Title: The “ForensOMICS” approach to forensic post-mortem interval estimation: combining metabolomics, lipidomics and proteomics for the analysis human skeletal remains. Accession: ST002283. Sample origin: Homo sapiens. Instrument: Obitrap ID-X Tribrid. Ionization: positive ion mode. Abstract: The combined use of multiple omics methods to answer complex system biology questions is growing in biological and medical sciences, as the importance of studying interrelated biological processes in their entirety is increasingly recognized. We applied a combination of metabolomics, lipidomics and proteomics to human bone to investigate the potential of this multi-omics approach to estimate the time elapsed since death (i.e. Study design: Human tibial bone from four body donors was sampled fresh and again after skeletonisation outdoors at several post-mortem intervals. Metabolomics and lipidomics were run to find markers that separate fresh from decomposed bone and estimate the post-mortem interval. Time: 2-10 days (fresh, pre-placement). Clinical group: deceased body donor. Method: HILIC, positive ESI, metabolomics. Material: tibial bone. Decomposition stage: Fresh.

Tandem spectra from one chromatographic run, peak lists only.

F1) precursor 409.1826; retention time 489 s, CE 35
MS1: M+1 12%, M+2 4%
strong (>30%): 409.1827
medium (5-30%): 241.9965 157.8218 254.9453 252.0332 109.9276 176.0747 233.0979

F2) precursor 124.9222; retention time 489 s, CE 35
strong (>30%): 107.0599 60.9564 96.9269 79.0530 99.1084

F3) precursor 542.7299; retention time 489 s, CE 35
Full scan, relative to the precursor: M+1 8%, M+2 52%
strong (>30%): 122.9239 206.8850 290.8460

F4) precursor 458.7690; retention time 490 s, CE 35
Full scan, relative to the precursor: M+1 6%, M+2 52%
strong (>30%): 122.9238 206.8849
medium (5-30%): 290.8460

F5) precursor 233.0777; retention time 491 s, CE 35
strong (>30%): 173.4616
medium (5-30%): 86.6829 58.1746 187.8708 72.1841 169.4059 53.7946 59.2801

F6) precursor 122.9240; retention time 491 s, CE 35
strong (>30%): 90.5528 65.6264 66.7173 94.0543 117.5194 92.1638

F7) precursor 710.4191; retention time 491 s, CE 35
strong (>30%): 290.8483 122.9248 206.8866 710.4243
medium (5-30%): 89.0600 90.9010 445.4103 545.9903 120.0975 399.3904 112.0655
weak (<5%): 112.0613 85.9809

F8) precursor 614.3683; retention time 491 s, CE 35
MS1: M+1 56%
strong (>30%): 614.3710 122.9241
medium (5-30%): 124.9219 563.7692 159.9417

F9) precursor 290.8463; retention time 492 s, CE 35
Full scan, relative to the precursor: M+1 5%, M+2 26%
strong (>30%): 122.9240
weak (<5%): 206.8849

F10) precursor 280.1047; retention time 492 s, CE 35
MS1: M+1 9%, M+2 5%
strong (>30%): 220.0592 112.8955 219.0565 107.1078 110.9342 95.0131 63.9494

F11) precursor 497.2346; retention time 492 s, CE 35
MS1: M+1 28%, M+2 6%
strong (>30%): 497.2347
medium (5-30%): 424.6896
weak (<5%): 106.0624 370.3710 267.7299 303.1591 268.0568 263.9517 118.8887

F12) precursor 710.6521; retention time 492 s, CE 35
strong (>30%): 290.8483 206.8866 122.9248
medium (5-30%): 310.1473

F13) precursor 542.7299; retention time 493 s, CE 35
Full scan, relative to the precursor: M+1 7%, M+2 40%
strong (>30%): 122.9240 206.8851 290.8463
medium (5-30%): 123.8376

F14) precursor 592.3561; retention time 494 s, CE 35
strong (>30%): 173.4598
medium (5-30%): 173.4695 89.0592 87.3788 286.5098 548.7533 179.4386 119.8084 76.4481 113.3087

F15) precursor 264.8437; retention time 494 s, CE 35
strong (>30%): 112.8952 173.4559 173.4654
medium (5-30%): 78.5391 176.7507 222.5525 150.7189 198.3906 239.7213 137.3797 241.3683 62.2467 260.4523 80.8922

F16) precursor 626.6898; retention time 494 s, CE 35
strong (>30%): 89.0592 206.8848 574.1373 330.7293 133.0854 154.1554

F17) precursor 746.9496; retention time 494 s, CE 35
strong (>30%): 746.9490
medium (5-30%): 133.0852 89.0591 575.0754 167.1702 172.8953 210.0843 275.8004 274.8712 155.9975 288.1550 162.1338 155.0991 128.9135

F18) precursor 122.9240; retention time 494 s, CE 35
strong (>30%): 102.0725 61.0409 51.2723 50.6859

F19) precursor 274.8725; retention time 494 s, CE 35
strong (>30%): 122.9239
medium (5-30%): 76.9607 256.1535

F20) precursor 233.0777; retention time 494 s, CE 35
strong (>30%): 173.4617 147.3637 147.3537 147.3729 147.3432 53.5652 58.6018 199.9697 152.6541 58.5851 98.1784 114.8621 102.2760 79.0229

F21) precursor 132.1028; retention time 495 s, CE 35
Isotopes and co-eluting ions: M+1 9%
strong (>30%): 86.0960
weak (<5%): 132.1011

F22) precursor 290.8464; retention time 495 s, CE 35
strong (>30%): 173.4638 122.9240 173.4546
medium (5-30%): 170.5794 63.3816 112.5387 156.3278 63.6815 62.4570 93.2038 81.7659 83.3859 83.5399

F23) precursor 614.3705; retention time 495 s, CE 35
strong (>30%): 614.3666
medium (5-30%): 182.9599 478.4982 223.1328 606.6415 235.0667 286.1750 90.0377 188.7920 364.0021 206.1330 236.0895

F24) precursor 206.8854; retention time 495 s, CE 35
strong (>30%): 173.4616
medium (5-30%): 123.5254 203.0867 75.4501 82.2298 98.1604 108.4382

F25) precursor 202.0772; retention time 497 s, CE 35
strong (>30%): 202.0768
weak (<5%): 102.0908 116.0580 58.9719 113.0857 113.9937 152.8954 70.0646

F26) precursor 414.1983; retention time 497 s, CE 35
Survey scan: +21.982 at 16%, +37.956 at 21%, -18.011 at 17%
strong (>30%): 70.0648 271.1526 121.0644 103.0490 273.3381 204.0709

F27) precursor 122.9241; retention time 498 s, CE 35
strong (>30%): 51.8542 51.5942 97.7651 74.2162 81.2987 106.3243

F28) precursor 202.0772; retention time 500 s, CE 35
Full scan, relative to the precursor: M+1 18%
strong (>30%): 202.0769 144.1012
weak (<5%): 60.9384

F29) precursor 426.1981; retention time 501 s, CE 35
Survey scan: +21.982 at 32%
strong (>30%): 70.0648 228.1334
medium (5-30%): 296.1225 90.0041 138.8185 311.9423

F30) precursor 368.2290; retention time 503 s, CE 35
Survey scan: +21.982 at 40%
strong (>30%): 70.0647 172.1077 169.1328 368.2280 115.0861 171.8978 127.0857
medium (5-30%): 294.6921 179.9950 73.9409

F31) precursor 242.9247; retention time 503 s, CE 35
strong (>30%): 161.8192 82.0557 129.0844 123.1320

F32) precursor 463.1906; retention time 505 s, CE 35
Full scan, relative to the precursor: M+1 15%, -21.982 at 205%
strong (>30%): 463.1899
medium (5-30%): 265.1254 361.1474
weak (<5%): 418.1708 116.9065

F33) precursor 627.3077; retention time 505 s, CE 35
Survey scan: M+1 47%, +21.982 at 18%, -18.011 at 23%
strong (>30%): 282.1437 410.2033 254.1485 339.1653 208.9283 580.7436 365.8306 352.2057 367.6798

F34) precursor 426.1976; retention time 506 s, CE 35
strong (>30%): 70.0647 183.0758 73.9277 135.8216 73.8825 108.0240
medium (5-30%): 85.0913

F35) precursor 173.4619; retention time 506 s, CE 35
strong (>30%): 173.4614 143.3568 96.4209 123.1971 80.7562 162.4887 133.4611 91.3668
medium (5-30%): 62.1243 124.6517 124.0511 89.0043 170.0365 67.5317

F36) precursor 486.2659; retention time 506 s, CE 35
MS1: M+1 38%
strong (>30%): 296.1230 70.0648 367.1609
medium (5-30%): 400.8923 452.3948 439.1906 218.7583 89.8649 423.2005 428.4500 457.2097 213.8216 451.1783

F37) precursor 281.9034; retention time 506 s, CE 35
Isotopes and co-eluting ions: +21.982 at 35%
strong (>30%): 173.4621 90.9762
medium (5-30%): 212.3242 77.6019 143.3950 193.3471 67.7118 122.4926 116.7159 216.2524 217.5494 273.0425 56.7422

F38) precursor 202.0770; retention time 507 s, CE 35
strong (>30%): 202.0769
medium (5-30%): 144.1010
weak (<5%): 102.0908 148.9968 171.8479 73.0779 144.8898

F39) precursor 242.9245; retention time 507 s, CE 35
strong (>30%): 187.1886 183.7765 227.2831 225.7472

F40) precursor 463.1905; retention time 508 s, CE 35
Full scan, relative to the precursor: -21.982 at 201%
strong (>30%): 463.1901
medium (5-30%): 265.1261 361.1469 99.0833
weak (<5%): 173.8612 249.2123 435.3651 89.0764 276.7467

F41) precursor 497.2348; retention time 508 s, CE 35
strong (>30%): 497.2325 254.1122 244.1283 351.1669 70.0648 169.0966 197.0919
medium (5-30%): 141.9523

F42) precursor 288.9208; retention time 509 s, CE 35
strong (>30%): 90.9762 171.1370 57.0695 112.8877 131.1466 85.8834
medium (5-30%): 150.0979

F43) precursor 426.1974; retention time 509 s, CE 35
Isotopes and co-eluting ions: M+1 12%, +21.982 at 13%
strong (>30%): 70.0647 183.0757 254.1118 155.0807 311.1330 116.0699 312.1564 101.0591 200.7712
medium (5-30%): 261.3096 173.0915 322.0019 118.8825

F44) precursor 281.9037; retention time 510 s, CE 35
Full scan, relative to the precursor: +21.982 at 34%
strong (>30%): 177.1687 90.9763 245.1314 60.9229 153.1638 86.8782 60.9248

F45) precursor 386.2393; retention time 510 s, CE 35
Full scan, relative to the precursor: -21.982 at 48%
strong (>30%): 70.0647 323.2278 183.1492 282.7798 128.0703 83.0429 175.8917 211.1709

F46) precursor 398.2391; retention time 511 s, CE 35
strong (>30%): 70.0648 171.0757 183.1487 398.2402 214.0053 315.1743 139.8587 243.9633 372.9391

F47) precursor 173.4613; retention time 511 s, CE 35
strong (>30%): 173.4651 65.7714 52.2972 53.3418 85.7064 79.5816
medium (5-30%): 68.2893

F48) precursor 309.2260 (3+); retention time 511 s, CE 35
strong (>30%): 160.1323 173.4648 147.3523 173.4572 147.3704 147.3615 870.1167 147.3446 257.8749 410.6011 341.2089 147.3352 342.6724
medium (5-30%): 242.1304

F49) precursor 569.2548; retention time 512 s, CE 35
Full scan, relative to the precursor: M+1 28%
strong (>30%): 89.0592 342.8526 247.8412 340.2973 172.0258 566.3502 99.9684 238.9620 244.1291

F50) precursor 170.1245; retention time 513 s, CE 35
strong (>30%): 140.5877 58.0648 59.0726 57.3485 74.1229 75.1260 75.5837 70.6691 70.7838 125.9308

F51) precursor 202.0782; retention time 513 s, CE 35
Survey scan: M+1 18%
strong (>30%): 202.0770
medium (5-30%): 173.4634
weak (<5%): 61.3484 58.6479 53.5134 59.7202 57.8259 142.2158 73.0222 98.4360 69.7367 83.0445 68.6889 155.7450

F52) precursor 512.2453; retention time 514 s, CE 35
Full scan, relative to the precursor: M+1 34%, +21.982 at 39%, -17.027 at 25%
strong (>30%): 70.0646 367.1599 296.1226 424.1819 327.2014 133.0853 117.8761
medium (5-30%): 96.9688 457.1261 95.0775 168.0825 222.7853 249.1587 284.8054

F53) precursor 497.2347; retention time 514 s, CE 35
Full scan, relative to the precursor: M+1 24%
strong (>30%): 70.0648 254.1120 325.1495 497.2337 198.9510 356.7449 109.9599 207.2400

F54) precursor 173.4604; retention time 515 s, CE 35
strong (>30%): 173.4577 112.2893 139.2460 50.1386 170.9586 51.8784 130.4060 138.8451 55.7911
medium (5-30%): 171.0128 91.5688 54.7979

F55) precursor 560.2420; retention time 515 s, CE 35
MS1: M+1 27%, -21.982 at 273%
strong (>30%): 560.2417
medium (5-30%): 249.7764 527.8624 180.0339 362.1784 204.9221 455.2237 112.1471

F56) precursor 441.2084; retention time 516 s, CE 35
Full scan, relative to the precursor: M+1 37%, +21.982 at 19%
strong (>30%): 70.0647
medium (5-30%): 67.9462 166.0890 337.7226 242.1833

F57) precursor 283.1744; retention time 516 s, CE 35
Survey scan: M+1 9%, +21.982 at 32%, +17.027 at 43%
strong (>30%): 129.1015 98.0595 70.0649 252.3073 130.9863

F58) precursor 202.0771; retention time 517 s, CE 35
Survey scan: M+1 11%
strong (>30%): 202.0769
medium (5-30%): 84.0802
weak (<5%): 129.1016 125.1179 57.9000 193.0296

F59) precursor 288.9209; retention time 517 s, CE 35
strong (>30%): 171.1373 57.0696 90.9763 118.8496
medium (5-30%): 127.0852 120.9343

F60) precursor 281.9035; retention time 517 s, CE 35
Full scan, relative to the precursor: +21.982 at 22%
strong (>30%): 173.4576 90.9761 163.3480 148.5065 110.4611 208.0010 92.5212 113.8044 74.8010 92.7826

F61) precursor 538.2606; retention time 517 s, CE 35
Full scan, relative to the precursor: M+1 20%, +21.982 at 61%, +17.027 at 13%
strong (>30%): 133.0854 424.1815 89.0593 370.8981 518.9382 367.1613 193.0246 165.8460 108.9810 199.1250 105.0642 84.9452 91.1091

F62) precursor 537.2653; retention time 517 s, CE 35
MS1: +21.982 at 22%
strong (>30%): 282.2782 409.1707 339.2010 385.1370 196.1725 242.8111 314.6695 199.1750

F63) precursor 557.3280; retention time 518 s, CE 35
strong (>30%): 89.0592 133.0854 127.0860 557.3276 343.1966 395.1617 183.1484 329.1914 540.9310 337.7567 189.9133

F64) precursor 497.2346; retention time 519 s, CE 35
strong (>30%): 70.0649 497.2354 425.9996 405.8628 180.8662 173.0454 466.4262 98.9548 212.8366 262.0371 417.7168

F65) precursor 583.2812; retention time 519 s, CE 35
strong (>30%): 296.1236 367.1617 424.1822 104.0520 195.9253 250.9013 163.8510 89.0595

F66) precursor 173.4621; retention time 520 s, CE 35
strong (>30%): 148.8800 164.9465 84.0220 51.9657

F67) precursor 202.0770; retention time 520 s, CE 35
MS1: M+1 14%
strong (>30%): 202.0769
medium (5-30%): 173.4644 173.4554
weak (<5%): 82.5264 67.7077 81.1769 94.7759

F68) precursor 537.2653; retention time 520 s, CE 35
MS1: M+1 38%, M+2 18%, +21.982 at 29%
strong (>30%): 339.2023 466.1913 282.2786 90.9561 519.2575 467.8804 223.9268 89.0594 231.9979 313.0634 158.9992 109.9418

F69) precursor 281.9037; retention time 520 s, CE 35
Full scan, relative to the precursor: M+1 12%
strong (>30%): 90.9761 141.8925 227.9909 176.1184 84.0575

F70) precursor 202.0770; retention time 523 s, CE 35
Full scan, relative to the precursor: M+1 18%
strong (>30%): 202.0769
medium (5-30%): 173.4645 173.4558
weak (<5%): 117.5641 150.4722 87.4967 82.4221 62.8353 54.5218 103.5127 56.0948

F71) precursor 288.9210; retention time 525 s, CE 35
strong (>30%): 90.9762 57.0696 171.1374 220.9337
medium (5-30%): 227.8387 280.1333 78.0167

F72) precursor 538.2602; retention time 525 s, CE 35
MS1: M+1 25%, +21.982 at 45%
strong (>30%): 228.1330 254.1126 126.0542 464.2114 393.1755 311.1337 155.0811 296.1236 231.0638
medium (5-30%): 273.9193 116.8525 177.1116

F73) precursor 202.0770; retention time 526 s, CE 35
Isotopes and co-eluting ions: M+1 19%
strong (>30%): 202.0770
medium (5-30%): 173.4574 173.4664
weak (<5%): 116.8469 58.4104 101.1725 107.1954 142.4036 72.6435 58.4124

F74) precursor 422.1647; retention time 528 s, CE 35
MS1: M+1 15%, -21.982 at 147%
strong (>30%): 422.1640
medium (5-30%): 404.1520 392.1542 204.9405 403.9252 176.1902 245.2099 78.9170 167.8800 84.0593 112.9124
weak (<5%): 68.9061

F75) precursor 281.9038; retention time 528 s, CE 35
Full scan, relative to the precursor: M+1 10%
strong (>30%): 147.3585 90.9762 173.4579 147.3678 147.3404 147.3773 147.3496 173.4652 72.4093 172.7152 80.6033 71.8532 232.8937 127.2697

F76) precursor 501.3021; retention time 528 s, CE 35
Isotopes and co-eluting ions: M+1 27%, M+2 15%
strong (>30%): 72.0803 327.2023 443.2664 169.0985 501.3021 198.1737 290.2599 118.1532 121.0913 440.0692 235.0202

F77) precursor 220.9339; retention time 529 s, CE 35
strong (>30%): 90.9762 111.1429 174.1459 108.8875

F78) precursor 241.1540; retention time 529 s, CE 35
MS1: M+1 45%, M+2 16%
strong (>30%): 241.1540
medium (5-30%): 58.0648 79.8788 144.0255 73.1020 67.0295 57.9810 203.2269

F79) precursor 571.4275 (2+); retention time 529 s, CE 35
strong (>30%): 173.4551 173.4656
medium (5-30%): 133.0851 300.8098 693.8542 1122.6223 309.3439 367.9073 164.7584 207.5197 136.4713 222.8729 251.9839 151.8693

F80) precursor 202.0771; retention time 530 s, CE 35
strong (>30%): 202.0770
medium (5-30%): 173.4566 173.4661
weak (<5%): 116.7733 127.0658 56.3132 176.5123 78.5438 59.5060 127.0595

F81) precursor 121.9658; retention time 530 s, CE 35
strong (>30%): 95.2366 93.0567 62.4300 59.3650 114.4128 58.5517 106.3885 63.3056

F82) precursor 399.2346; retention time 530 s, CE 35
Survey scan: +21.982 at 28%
strong (>30%): 70.0646 116.9179 102.8890 158.8466 313.0368 120.1505

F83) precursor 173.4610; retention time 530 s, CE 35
strong (>30%): 65.9022 133.0640 165.1121 54.0786

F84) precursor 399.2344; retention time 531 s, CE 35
strong (>30%): 70.0648 229.1533 269.1581 65.9412 311.9306 73.0071

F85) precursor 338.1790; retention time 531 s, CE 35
strong (>30%): 338.1782
medium (5-30%): 82.9591 138.0384 145.9101 95.1132

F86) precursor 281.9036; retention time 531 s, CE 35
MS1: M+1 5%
strong (>30%): 90.9763 90.9692 101.0392 124.1416

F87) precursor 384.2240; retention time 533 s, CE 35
strong (>30%): 117.0905 70.0647 367.1997 361.8756 132.9616 360.6627 333.8253 194.0010

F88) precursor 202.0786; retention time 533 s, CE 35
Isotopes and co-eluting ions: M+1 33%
strong (>30%): 202.0770
weak (<5%): 93.9378 58.0050 75.0522 134.9019 59.0375 95.9053 65.9846

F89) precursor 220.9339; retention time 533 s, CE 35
strong (>30%): 90.9761 56.0704 201.8788 92.9217 124.0723 164.1687 204.0739

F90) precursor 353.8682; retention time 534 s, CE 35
strong (>30%): 87.0435 258.8929 325.8734 145.0485 150.0897 103.0748

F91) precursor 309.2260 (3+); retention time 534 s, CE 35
strong (>30%): 173.4607
medium (5-30%): 160.1326 725.9161 587.1161 340.0964 410.8011 449.8213 505.1583 270.6057 189.0620 212.9802 140.4394 153.7139 158.4831
